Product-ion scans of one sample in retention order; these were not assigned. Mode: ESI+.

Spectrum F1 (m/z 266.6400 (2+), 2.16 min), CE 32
69.3208 ... 113
70.0655 ... 342
72.0806 ... 345
84.0443 ... 578
102.0551 ... 379
112.0873 ... 126
130.0497 ... 175
145.0487 ... 184
183.1138 ... 999
205.0026 ... 181
230.3690 ... 125
248.9880 ... 214
268.9795 ... 150
284.0385 ... 138
285.0163 ... 270
286.1536 ... 528
304.1631 ... 320
367.2072 ... 457

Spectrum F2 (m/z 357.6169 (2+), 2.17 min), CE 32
70.0289 ... 424
72.0809 ... 325
84.0809 ... 693
127.0504 ... 197
129.1026 ... 392
167.0807 ... 175
234.0875 ... 255
277.1129 ... 200
277.6089 ... 164
278.6116 ... 215
282.5968 ... 163
291.6014 ... 585
292.0945 ... 237
300.6074 ... 999
311.0800 ... 198
312.0646 ... 157
349.1156 ... 485
349.6074 ... 270

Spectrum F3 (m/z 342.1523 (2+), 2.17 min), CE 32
70.0286 ... 84
72.0809 ... 383
84.0442 ... 122
84.0812 ... 177
101.0711 ... 164
129.1022 ... 404
226.1185 ... 80
239.1509 ... 159
240.1342 ... 183
262.1401 ... 151
272.1221 ... 90
284.6342 ... 131
333.6382 ... 84
334.1356 ... 92
342.1512 ... 999
373.1721 ... 72
661.3164 ... 285
662.3170 ... 97

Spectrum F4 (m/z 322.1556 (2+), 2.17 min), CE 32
70.0289 ... 191
72.0808 ... 341
84.0808 ... 174
99.0555 ... 92
101.0714 ... 76
127.0504 ... 297
129.1024 ... 782
134.0446 ... 102
145.0613 ... 83
222.1228 ... 75
226.1187 ... 999
227.1207 ... 83
239.1512 ... 126
240.1342 ... 289
262.1391 ... 76
372.1866 ... 149
373.1719 ... 383
390.1989 ... 89

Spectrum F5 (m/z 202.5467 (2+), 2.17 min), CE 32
58.0653 ... 23
72.0805 ... 22
84.0805 ... 44
96.0438 ... 25
98.9755 ... 64
112.1122 ... 517
116.0707 ... 99
129.1387 ... 999
138.0553 ... 55
158.9973 ... 82
168.0649 ... 27
183.9128 ... 37
188.9477 ... 31
189.0009 ... 21

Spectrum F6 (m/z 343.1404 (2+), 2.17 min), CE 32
70.0291 ... 216
72.0810 ... 347
84.0807 ... 164
129.1022 ... 224
226.1183 ... 121
240.1370 ... 128
261.6335 ... 117
280.6269 ... 157
289.1335 ... 174
298.1434 ... 457
306.6339 ... 117
311.1305 ... 150
325.1369 ... 126
325.6212 ... 177
334.1353 ... 914
334.6347 ... 324
343.1420 ... 999
662.3098 ... 171

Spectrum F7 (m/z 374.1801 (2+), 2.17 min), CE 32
84.0445 ... 278
84.0809 ... 342
102.0547 ... 344
120.0810 ... 191
129.1024 ... 756
130.0500 ... 144
130.1057 ... 355
131.0816 ... 229
147.1138 ... 115
148.0609 ... 139
181.0611 ... 162
227.0677 ... 155
240.1348 ... 154
241.1363 ... 305
242.1145 ... 132
258.1458 ... 130
328.1122 ... 117
374.1794 ... 999

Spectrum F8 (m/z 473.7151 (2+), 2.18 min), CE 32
70.0652 ... 163
84.0805 ... 306
88.0392 ... 353
129.0654 ... 140
129.1021 ... 999
133.0605 ... 933
186.1237 ... 178
204.1341 ... 173
227.0656 ... 166
244.0916 ... 439
261.1539 ... 165
377.0900 ... 380
445.2408 ... 505
447.6824 ... 132
456.1960 ... 190
465.2052 ... 170
703.3387 ... 430
704.3242 ... 165

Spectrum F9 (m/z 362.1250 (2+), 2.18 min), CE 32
60.0449 ... 168
70.0288 ... 999
72.0808 ... 192
84.0445 ... 155
84.0808 ... 456
88.0393 ... 388
104.0528 ... 168
106.0499 ... 263
110.0711 ... 528
129.1020 ... 430
226.1184 ... 217
317.1270 ... 176
321.1106 ... 200
330.1155 ... 509
330.6176 ... 142
339.1242 ... 157
344.1172 ... 408
353.1184 ... 297

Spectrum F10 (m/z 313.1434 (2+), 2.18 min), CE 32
70.0287 ... 94
72.0808 ... 225
84.0811 ... 282
88.0395 ... 79
91.0541 ... 375
99.0550 ... 80
127.0502 ... 370
129.1024 ... 699
149.0238 ... 231
222.1247 ... 82
226.1185 ... 999
240.1353 ... 321
266.9880 ... 60
278.6091 ... 64
281.0521 ... 144
299.0606 ... 601
355.1665 ... 79
373.1689 ... 296

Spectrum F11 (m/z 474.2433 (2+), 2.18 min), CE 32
70.0652 ... 108
84.0444 ... 133
84.0806 ... 334
88.0391 ... 327
129.1026 ... 999
133.0609 ... 610
186.1239 ... 236
204.1340 ... 240
226.0836 ... 145
227.0680 ... 208
244.0917 ... 467
261.1551 ... 120
370.2161 ... 124
445.2408 ... 402
456.1880 ... 111
474.2391 ... 619
703.3412 ... 436
704.3132 ... 138

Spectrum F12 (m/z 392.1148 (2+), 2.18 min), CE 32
83.0606 ... 163
84.0444 ... 73
84.0809 ... 248
85.0842 ... 89
129.0823 ... 89
129.1027 ... 999
130.1059 ... 558
131.1077 ... 103
149.0238 ... 477
167.0346 ... 67
223.1287 ... 75
239.1513 ... 210
240.1518 ... 320
241.1366 ... 338
242.1403 ... 96
373.1925 ... 292
374.1834 ... 697
375.1818 ... 401

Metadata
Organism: Homo sapiens
Mass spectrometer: Thermo Q Exactive HF-X Orbitrap
Run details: material: seminal plasma; birth outcome: Live birth; clinical group: normal semen quality; seminal quality: NSQ; chromatography: Reversed phase; Acquity UPLC HSS T3 C18 (100 x 2.1mm, 1.8um)
Study: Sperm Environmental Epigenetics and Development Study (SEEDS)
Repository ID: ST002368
